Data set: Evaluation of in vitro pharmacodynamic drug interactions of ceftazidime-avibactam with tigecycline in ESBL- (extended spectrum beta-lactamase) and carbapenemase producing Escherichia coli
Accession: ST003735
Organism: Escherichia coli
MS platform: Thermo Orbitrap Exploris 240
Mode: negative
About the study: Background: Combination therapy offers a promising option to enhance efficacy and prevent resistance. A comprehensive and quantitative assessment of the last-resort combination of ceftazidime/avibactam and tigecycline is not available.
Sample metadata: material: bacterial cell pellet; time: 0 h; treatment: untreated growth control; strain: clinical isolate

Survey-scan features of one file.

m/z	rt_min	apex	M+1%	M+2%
172.0632	3.23	1.1e5	-	-
304.1154	3.24	5.7e5	14	-
213.0896	3.24	1.1e5	-	-
171.0680	3.25	2.8e5	-	-
186.0788	3.25	2.1e5	-	-
198.0788	3.25	1.5e5	-	-
187.0073	3.26	6.3e5	7	5
194.8559	3.27	3.1e5	-	-
197.8525	3.27	2.1e5	-	-
217.8785	3.27	1.1e5	-	-
132.8681	3.28	6.4e5	-	-
129.0559	3.28	2.1e5	-	-
196.8531	3.28	1.9e5	-	-
136.8634	3.28	1.8e5	-	-
145.0523	3.31	2.0e5	-	-
130.0413	3.31	1.3e5	-	-
159.0680	3.31	1.1e5	-	-
167.8369	3.32	6.1e5	-	-
203.9397	3.32	1.4e5	-	-
61.0182	3.33	2.1e6	-	-
153.0195	3.33	6.7e5	8	-
235.9538	3.33	1.3e5	-	-
131.0352	3.34	3.5e5	7	-
186.0729	3.34	2.1e5	-	-
167.8369	3.35	6.6e5	-	-
169.8339	3.35	5.9e5	-	-
171.8320	3.35	2.3e5	-	-
194.9739	3.35	1.5e5	-	-
371.1574	3.36	1.4e6	16	8
136.8634	3.36	1.5e5	-	-
168.8365	3.36	1.3e5	-	-
185.0750	3.37	2.2e6	16	-
99.0089	3.37	7.9e5	-	-
346.0273	3.37	1.1e5	-	-
83.0252	3.39	1.2e6	-	-
107.0364	3.39	3.1e5	-	-
132.0569	3.39	2.7e5	-	-
92.0255	3.39	2.2e5	-	-
180.9238	3.39	2.0e5	-	-
130.0412	3.39	1.7e5	-	-
133.0521	3.39	1.6e5	-	-
131.0365	3.39	1.5e5	-	-
66.0098	3.39	1.4e5	-	-
123.0565	3.39	1.2e5	-	-
148.0518	3.39	1.1e5	-	-
122.0361	3.39	1.1e5	-	-
149.0280	3.40	1.5e5	-	-
145.0522	3.41	2.8e5	-	-
313.9312	3.41	1.6e5	-	-
170.8335	3.43	1.9e5	-	-
141.0171	3.44	1.1e6	-	-
194.9971	3.44	3.3e5	7	-
275.1040	3.44	2.1e5	20	-
61.0182	3.46	2.0e6	-	-
232.9249	3.46	1.5e5	-	-
167.8369	3.47	5.9e5	-	-
242.1036	3.47	1.7e5	14	-
172.9581	3.47	1.7e5	-	-
208.9348	3.48	1.3e5	-	-
190.0546	3.48	1.3e5	-	-
179.0383	3.48	1.3e5	-	-
83.0252	3.50	1.2e6	-	-
109.0409	3.50	5.1e5	-	-
107.0364	3.50	3.3e5	-	-
91.0303	3.50	3.2e5	-	-
145.0522	3.50	3.0e5	-	-
124.0518	3.50	2.7e5	-	-
132.0569	3.50	2.6e5	-	-
68.0143	3.50	2.5e5	-	-
130.0412	3.50	1.8e5	-	-
92.0255	3.50	1.7e5	-	-
133.0521	3.50	1.6e5	-	-
118.0412	3.50	1.5e5	-	-
157.0522	3.50	1.5e5	-	-
120.0569	3.50	1.5e5	-	-
65.9986	3.50	1.4e5	-	-
159.0680	3.50	1.3e5	-	-
131.0365	3.50	1.3e5	-	-
82.0299	3.50	1.2e5	-	-
163.0628	3.50	1.2e5	-	-
186.0788	3.50	1.1e5	-	-
148.0518	3.50	1.1e5	-	-
121.0521	3.50	1.1e5	-	-
65.0146	3.51	1.1e6	3	-
141.0171	3.52	1.1e6	-	-
136.8634	3.52	1.6e5	-	-
178.5688	3.53	1.2e5	-	-
156.9911	3.55	3.0e5	-	-
65.0146	3.58	4.9e5	-	-
198.0788	3.61	1.4e5	-	-
136.8634	3.62	1.7e5	-	-
178.5688	3.62	1.1e5	-	-
61.0182	3.64	2.1e6	-	-
186.0788	3.65	1.8e5	-	-
109.0409	3.66	6.1e5	-	-
107.0365	3.66	4.8e5	-	-
145.0522	3.66	3.8e5	-	-
132.0569	3.66	2.9e5	-	-
92.0255	3.66	2.3e5	-	-
133.0521	3.66	2.1e5	-	-
